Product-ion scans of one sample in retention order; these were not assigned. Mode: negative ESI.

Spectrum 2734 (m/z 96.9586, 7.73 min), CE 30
78.9575 72 | 79.9557 4 | 96.9584 100

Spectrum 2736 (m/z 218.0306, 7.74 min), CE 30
68.9943 1 | 71.0759 1 | 86.0086 3 | 87.0051 5 | 112.9838 5 | 130.0167 1 | 172.0276 2 | 173.0249 2 | 198.9798 1 | 200.0195 2 | 201.0160 1 | 218.0311 100

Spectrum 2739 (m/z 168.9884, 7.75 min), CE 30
61.1877 3 | 92.9939 5 | 168.9888 100

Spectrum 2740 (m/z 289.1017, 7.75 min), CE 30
130.0167 78 | 135.0043 60 | 171.0919 89 | 185.0025 85 | 195.0328 100

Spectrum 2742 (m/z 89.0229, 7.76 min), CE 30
50.3037 4 | 51.3004 3 | 60.9916 5 | 71.0930 7 | 89.0233 100

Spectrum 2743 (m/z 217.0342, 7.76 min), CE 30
59.0254 1 | 72.0672 2 | 75.0069 2 | 86.0085 6 | 87.0048 5 | 95.0465 1 | 112.9837 3 | 130.0153 2 | 145.0484 2 | 152.9960 2 | 159.0655 2 | 172.0276 1 | 176.9972 2 | 197.0007 2 | 199.0224 2 | 200.0195 2 | 217.0330 100

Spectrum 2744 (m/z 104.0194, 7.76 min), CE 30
55.8351 78 | 66.1577 73 | 72.9107 100 | 85.5609 74 | 98.1004 78

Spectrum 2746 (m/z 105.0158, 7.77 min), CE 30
57.0100 34 | 67.5734 36 | 69.1746 37 | 70.7175 100 | 75.0907 32 | 97.7163 45

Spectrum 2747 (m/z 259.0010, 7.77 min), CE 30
102.9473 6 | 127.0386 6 | 128.0235 21 | 129.0199 96 | 130.0153 81 | 131.0124 11 | 146.9374 17 | 153.8106 6 | 154.9918 61 | 174.9973 100 | 176.0562 7 | 195.0042 32 | 198.9825 9 | 215.0422 10 | 216.0386 28 | 217.0330 19 | 229.1316 8 | 241.0380 9 | 242.0350 16 | 256.2231 6 | 259.0036 10

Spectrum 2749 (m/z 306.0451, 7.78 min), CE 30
93.0628 6 | 124.9832 5 | 127.0386 5 | 130.0165 24 | 131.0124 23 | 152.9960 6 | 173.0271 12 | 174.0221 97 | 175.0193 100 | 182.9856 7 | 218.0311 8 | 244.0258 6 | 261.0398 7 | 262.0388 23 | 263.0354 12 | 287.0388 35 | 288.0332 77 | 289.0327 26

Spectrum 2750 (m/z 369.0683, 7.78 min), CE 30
53.0114 70 | 228.9212 82 | 271.0391 71 | 289.1034 100 | 292.2007 88 | 302.8288 88

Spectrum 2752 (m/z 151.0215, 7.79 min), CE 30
70.0399 3 | 72.0939 5 | 104.0196 12 | 105.0159 100 | 106.9888 3 | 117.8563 4 | 130.9910 10

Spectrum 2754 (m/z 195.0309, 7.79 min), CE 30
61.0087 10 | 89.0032 31 | 116.9994 14 | 130.9910 100 | 148.9841 6 | 151.0387 7 | 154.9916 10 | 160.8399 26 | 174.9996 13 | 193.0154 9 | 195.0302 14

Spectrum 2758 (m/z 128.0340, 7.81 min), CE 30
53.5570 39 | 55.8525 39 | 59.0624 34 | 60.8634 33 | 65.9713 32 | 71.3010 85 | 112.3068 35 | 122.6932 35 | 128.0345 100

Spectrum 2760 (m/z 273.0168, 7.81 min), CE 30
59.0121 15 | 87.0075 25 | 129.0199 8 | 130.0153 7 | 149.0014 10 | 164.9958 7 | 169.0076 45 | 180.9877 8 | 189.0143 15 | 190.9916 6 | 208.9819 7 | 213.0758 100

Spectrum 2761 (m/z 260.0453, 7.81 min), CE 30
128.0235 5 | 129.0199 66 | 130.0154 100 | 131.0123 29 | 154.9919 7 | 174.9974 8 | 216.0378 10 | 217.0333 29 | 218.0315 11 | 242.0355 8 | 243.0309 13 | 260.0469 10

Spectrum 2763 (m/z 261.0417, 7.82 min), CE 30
129.0199 27 | 130.0153 100 | 131.0124 60 | 217.0327 16 | 218.0310 26 | 243.0309 9 | 244.0259 8 | 261.0396 10

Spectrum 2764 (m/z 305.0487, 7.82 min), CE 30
105.1037 5 | 130.0167 8 | 131.0124 8 | 154.1259 5 | 173.0270 44 | 174.0224 100 | 175.0197 53 | 181.0062 6 | 201.0160 7 | 220.9831 7 | 243.0309 7 | 244.0294 10 | 261.0398 11 | 262.0388 13 | 272.7742 5 | 287.0384 47 | 288.0341 41

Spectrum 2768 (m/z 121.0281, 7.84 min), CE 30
50.0455 3 | 60.4539 3 | 71.2051 7 | 73.8858 4 | 121.0281 100

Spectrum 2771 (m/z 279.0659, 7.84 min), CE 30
55.9973 1 | 71.9119 1 | 80.9336 1 | 87.0052 3 | 112.9838 1 | 128.8935 1 | 130.0167 2 | 131.0124 3 | 147.0067 3 | 169.9619 2 | 188.0102 2 | 191.0517 6 | 219.0055 4 | 220.0016 10 | 235.0606 2 | 279.0682 100

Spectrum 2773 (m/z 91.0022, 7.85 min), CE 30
54.7591 46 | 71.2370 100 | 72.0405 54

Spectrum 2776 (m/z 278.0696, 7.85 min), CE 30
71.0504 2 | 72.9125 2 | 87.0052 4 | 110.1363 2 | 130.0153 4 | 131.0126 15 | 145.0285 5 | 146.0109 4 | 147.0067 5 | 150.0872 2 | 190.0562 3 | 191.0517 5 | 192.9900 8 | 211.1361 2 | 219.0055 6 | 220.0018 5 | 233.0432 4 | 278.0716 100

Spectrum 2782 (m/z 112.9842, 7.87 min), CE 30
68.9943 100 | 112.9836 5

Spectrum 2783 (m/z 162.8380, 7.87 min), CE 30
87.0245 2 | 101.0036 2 | 118.9906 26 | 128.0565 2 | 142.9911 7 | 159.1931 2 | 162.8381 100

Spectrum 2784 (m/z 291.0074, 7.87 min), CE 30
120.9499 8 | 129.0199 7 | 130.0153 25 | 131.0124 20 | 166.9918 19 | 186.9973 100 | 203.8433 9 | 207.0045 49 | 208.9847 11 | 218.0312 8 | 227.0114 9 | 250.9944 8 | 256.8857 7 | 271.0010 9

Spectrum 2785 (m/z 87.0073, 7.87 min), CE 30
72.9119 40 | 73.0426 24 | 80.0385 28 | 87.0075 100

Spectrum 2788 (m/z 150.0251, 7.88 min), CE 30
87.9974 4 | 104.0195 62 | 105.0160 100 | 107.0487 6 | 130.0153 6 | 130.9910 10

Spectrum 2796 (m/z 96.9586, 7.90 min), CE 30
78.9575 69 | 79.9557 3 | 96.9584 100

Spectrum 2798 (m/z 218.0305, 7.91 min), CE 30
68.9943 2 | 71.0782 1 | 86.0085 1 | 87.0052 5 | 112.9837 7 | 130.0153 1 | 131.0124 1 | 132.9888 1 | 135.0043 1 | 170.9879 1 | 172.0276 1 | 173.0249 2 | 181.9639 1 | 200.0195 1 | 201.0160 1 | 218.0311 100

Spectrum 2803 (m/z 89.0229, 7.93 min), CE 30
59.0125 4 | 60.9916 4 | 64.2703 3 | 67.1863 3 | 72.5583 4 | 75.1636 3 | 89.0233 100

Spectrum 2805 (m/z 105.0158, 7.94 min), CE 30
71.0936 100 | 78.1426 40 | 91.4268 42 | 105.0179 45

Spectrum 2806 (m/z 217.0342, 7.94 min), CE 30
68.9943 2 | 72.0683 1 | 85.0549 1 | 86.0085 5 | 87.0052 7 | 112.9849 3 | 130.0167 2 | 131.0124 2 | 144.0314 1 | 152.9960 2 | 172.0276 3 | 197.0033 1 | 199.0224 3 | 200.0195 3 | 217.0330 100

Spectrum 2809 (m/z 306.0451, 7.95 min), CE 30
110.9366 3 | 130.0153 14 | 131.0124 18 | 136.0654 4 | 154.9916 5 | 173.0271 10 | 174.0222 81 | 175.0195 100 | 201.8702 4 | 218.0311 5 | 219.0270 4 | 244.0258 9 | 245.0268 5 | 262.0388 15 | 263.0353 9 | 287.0391 27 | 288.0334 64 | 289.0317 19

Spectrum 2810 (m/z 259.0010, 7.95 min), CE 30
72.9119 6 | 102.9473 7 | 128.0235 13 | 129.0201 91 | 129.1660 5 | 130.0154 78 | 131.0124 13 | 146.9374 19 | 154.9915 52 | 174.9972 100 | 195.0044 21 | 198.9825 7 | 215.0422 7 | 216.0394 31 | 217.0330 21 | 218.9870 6 | 241.0380 10 | 242.0350 15 | 247.0916 6 | 255.9782 7

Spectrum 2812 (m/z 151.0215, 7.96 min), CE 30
103.8930 3 | 104.0195 22 | 105.0159 100 | 130.9910 13

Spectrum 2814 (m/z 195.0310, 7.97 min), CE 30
61.0087 10 | 89.0034 16 | 92.9276 5 | 116.9994 7 | 130.9911 100 | 148.9841 5 | 151.0387 8 | 153.0301 5 | 154.9916 9 | 160.8404 14 | 174.0222 5 | 174.9996 7 | 190.9991 6 | 193.0154 10 | 195.0302 9

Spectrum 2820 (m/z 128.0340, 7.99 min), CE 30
69.8911 29 | 98.9267 29 | 109.9174 28 | 128.0345 100

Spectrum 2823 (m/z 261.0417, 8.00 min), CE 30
129.0199 26 | 130.0153 100 | 131.0123 61 | 217.0329 18 | 218.0310 26 | 243.0307 10 | 244.0256 9 | 261.0396 11

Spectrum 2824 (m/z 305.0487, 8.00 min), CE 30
130.0167 12 | 131.0124 9 | 137.1786 5 | 154.9916 6 | 173.0269 35 | 174.0222 100 | 175.0191 39 | 181.0085 5 | 201.0133 4 | 218.0311 5 | 220.9831 15 | 240.9883 5 | 243.0309 10 | 244.0294 10 | 261.0438 10 | 262.0388 12 | 286.0414 10 | 287.0396 48 | 288.0331 40

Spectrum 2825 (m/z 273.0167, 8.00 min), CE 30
55.9778 10 | 59.0121 15 | 87.0067 16 | 92.9947 13 | 129.0199 13 | 130.0167 18 | 143.0349 13 | 149.0014 21 | 169.0073 100 | 189.0143 24 | 192.9925 21 | 209.0220 11 | 213.0759 74 | 229.8835 12 | 232.9825 16

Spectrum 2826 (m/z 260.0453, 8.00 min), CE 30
128.0235 6 | 129.0198 60 | 130.0166 100 | 131.0122 31 | 154.9916 6 | 174.9972 8 | 195.0044 3 | 216.0385 9 | 217.0359 32 | 218.0307 10 | 242.0339 8 | 243.0306 12 | 260.0464 9

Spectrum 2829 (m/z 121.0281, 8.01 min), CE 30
65.0783 3 | 72.9113 3 | 76.0723 3 | 121.0281 100

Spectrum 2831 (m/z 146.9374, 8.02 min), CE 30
50.4346 42 | 53.7520 49 | 62.3302 43 | 70.6826 47 | 71.2034 59 | 87.9238 86 | 89.9790 43 | 102.9473 100 | 120.3240 43 | 125.5484 44

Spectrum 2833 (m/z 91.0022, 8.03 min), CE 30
60.9008 33 | 67.2521 34 | 71.2382 100

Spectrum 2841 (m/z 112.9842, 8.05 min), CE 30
68.9943 100 | 112.9840 6

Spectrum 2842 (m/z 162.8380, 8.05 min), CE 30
118.9905 22 | 123.0045 2 | 142.9911 6 | 162.8381 100

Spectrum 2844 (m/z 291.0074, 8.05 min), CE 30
59.8907 6 | 129.0199 7 | 130.0167 25 | 131.0124 18 | 145.0285 9 | 151.9407 6 | 159.9118 6 | 166.9918 16 | 186.9994 100 | 207.0045 37 | 217.0330 7 | 218.0312 10 | 227.0114 10 | 230.9884 7 | 244.0294 9 | 250.9982 7 | 267.2531 7

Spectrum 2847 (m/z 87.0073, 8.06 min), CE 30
70.2053 36 | 77.8675 29 | 87.0075 100

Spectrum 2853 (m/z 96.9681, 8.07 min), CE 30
78.9574 100 | 79.9559 6

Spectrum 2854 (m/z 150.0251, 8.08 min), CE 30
76.9681 4 | 104.0196 67 | 105.0158 100 | 122.9514 4 | 130.0167 9 | 130.9924 15

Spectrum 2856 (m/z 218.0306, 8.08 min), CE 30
68.9943 2 | 80.9633 1 | 86.0085 2 | 87.0052 6 | 112.9839 5 | 130.0153 1 | 131.0124 1 | 135.0043 1 | 145.0285 1 | 152.9960 1 | 172.0276 2 | 173.0249 2 | 198.9825 2 | 200.0195 2 | 201.0160 1 | 218.0311 100

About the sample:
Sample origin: Homo sapiens
Acquired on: Agilent 6545 QTOF
Sample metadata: material: breast cancer cells; extract: 80% methanol; genotype: control (empty vector); strain: MDA-MB-231; chromatography: Reversed phase; Agilent InfityLab Poroshell 120 SB-C18 (100 x 2.1mm, 2.7um)
Study: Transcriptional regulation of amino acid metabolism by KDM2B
